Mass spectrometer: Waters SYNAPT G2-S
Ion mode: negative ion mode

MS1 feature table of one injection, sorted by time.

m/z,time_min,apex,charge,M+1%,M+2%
419.229,6.52,1.9e3,1,38,-
116.035,6.52,1.6e3,-,-,-
201.113,6.52,1.4e3,-,-,-
295.156,6.52,1.1e3,-,-,-
401.000,6.52,8.9e2,-,-,-
397.148,6.52,8.5e2,-,-,-
119.050,6.52,7.1e2,-,-,-
690.137,6.52,6.9e2,-,-,-
688.154,6.52,6.3e2,-,-,-
321.705,6.52,5.1e2,-,-,-
275.005,6.52,4.3e2,-,-,-
323.150,6.52,4.1e2,-,-,-
509.041,6.52,4.0e2,-,-,-
291.090,6.52,4.0e2,-,-,-
321.722,6.52,3.9e2,-,-,-
467.193,6.54,5.2e3,-,-,-
241.087,6.54,4.2e3,1,25,-
270.171,6.54,3.1e3,-,-,-
379.013,6.54,1.8e3,1,19,-
440.994,6.54,1.6e3,1,19,-
437.183,6.54,1.5e3,-,-,-
299.056,6.54,1.4e3,-,-,-
345.150,6.54,1.4e3,-,-,-
135.045,6.54,9.7e2,-,-,-
417.215,6.54,8.6e2,-,-,-
681.050,6.54,8.5e2,1,43,-
349.202,6.54,8.1e2,-,-,-
475.090,6.54,8.0e2,-,-,-
248.130,6.54,7.9e2,-,-,-
321.627,6.54,6.5e2,-,-,-
153.019,6.54,6.3e2,-,-,-
388.181,6.54,6.1e2,-,-,-
321.662,6.54,4.6e2,-,-,-
393.156,6.54,4.3e2,-,-,-
321.549,6.54,3.9e2,-,-,-
236.006,6.54,3.1e2,-,-,-
203.082,6.54,2.6e2,-,-,-
201.023,6.56,1.3e3,-,-,-
955.492,6.56,1.0e3,1,66,-
344.029,6.56,6.6e2,-,-,-
373.187,6.56,5.7e2,-,-,-
276.127,6.56,4.6e2,-,-,-
291.094,6.56,3.8e2,-,-,-
215.129,6.58,2.8e3,-,-,-
403.233,6.58,2.7e3,-,-,-
364.997,6.58,1.1e3,1,22,-
236.093,6.58,9.3e2,-,-,-
403.197,6.58,7.6e2,-,-,-
499.177,6.58,4.8e2,-,-,-
310.167,6.58,4.2e2,-,-,-
689.157,6.58,3.5e2,-,-,-
413.218,6.59,3.9e3,-,-,-
199.134,6.59,2.4e3,-,-,-
162.023,6.59,2.2e3,-,-,-
316.124,6.59,9.9e2,-,-,-
709.254,6.59,9.0e2,-,-,-
206.013,6.59,8.6e2,-,-,-
381.028,6.59,3.5e2,-,-,-
279.161,6.59,3.3e2,-,-,-
397.188,6.59,3.2e2,-,-,-
227.129,6.62,3.9e3,1,10,-
183.139,6.62,2.4e3,-,-,-
269.139,6.62,2.4e3,-,-,-
443.192,6.62,1.3e3,-,-,-
251.129,6.62,1.0e3,-,-,-
249.112,6.62,8.9e2,-,-,-
491.156,6.62,7.9e2,-,-,-
351.148,6.64,2.9e3,-,-,-
425.182,6.64,2.0e3,1,26,-
319.049,6.64,1.9e3,1,14,-
225.113,6.64,1.7e3,-,-,-
423.205,6.64,8.4e2,-,-,-
333.148,6.64,6.9e2,-,-,-
269.175,6.64,5.9e2,-,-,-
319.159,6.64,5.2e2,-,-,-
314.107,6.64,5.2e2,-,-,-
283.192,6.64,5.1e2,-,-,-
236.129,6.64,4.9e2,-,-,-
285.040,6.64,4.1e2,-,-,-
239.092,6.64,3.6e2,-,-,-
455.188,6.64,3.2e2,-,-,-
378.157,6.64,3.0e2,-,-,-
270.171,6.66,3.8e3,-,-,-
513.140,6.66,1.8e3,-,-,-
271.155,6.66,1.5e3,-,-,-
345.228,6.66,1.2e3,-,-,-
404.174,6.66,8.6e2,-,-,-
369.123,6.66,7.9e2,-,-,-
367.141,6.66,7.6e2,-,-,-
165.092,6.66,6.4e2,-,-,-
367.212,6.66,4.7e2,-,-,-
387.165,6.66,4.4e2,-,-,-
369.228,6.66,3.0e2,-,-,-
239.128,6.66,3.0e2,-,-,-
157.123,6.67,2.5e3,-,-,-
356.154,6.67,1.8e3,-,-,-
411.202,6.67,1.1e3,-,-,-
425.217,6.67,8.2e2,-,-,-
357.153,6.67,8.2e2,-,-,-
365.161,6.67,7.5e2,-,-,-
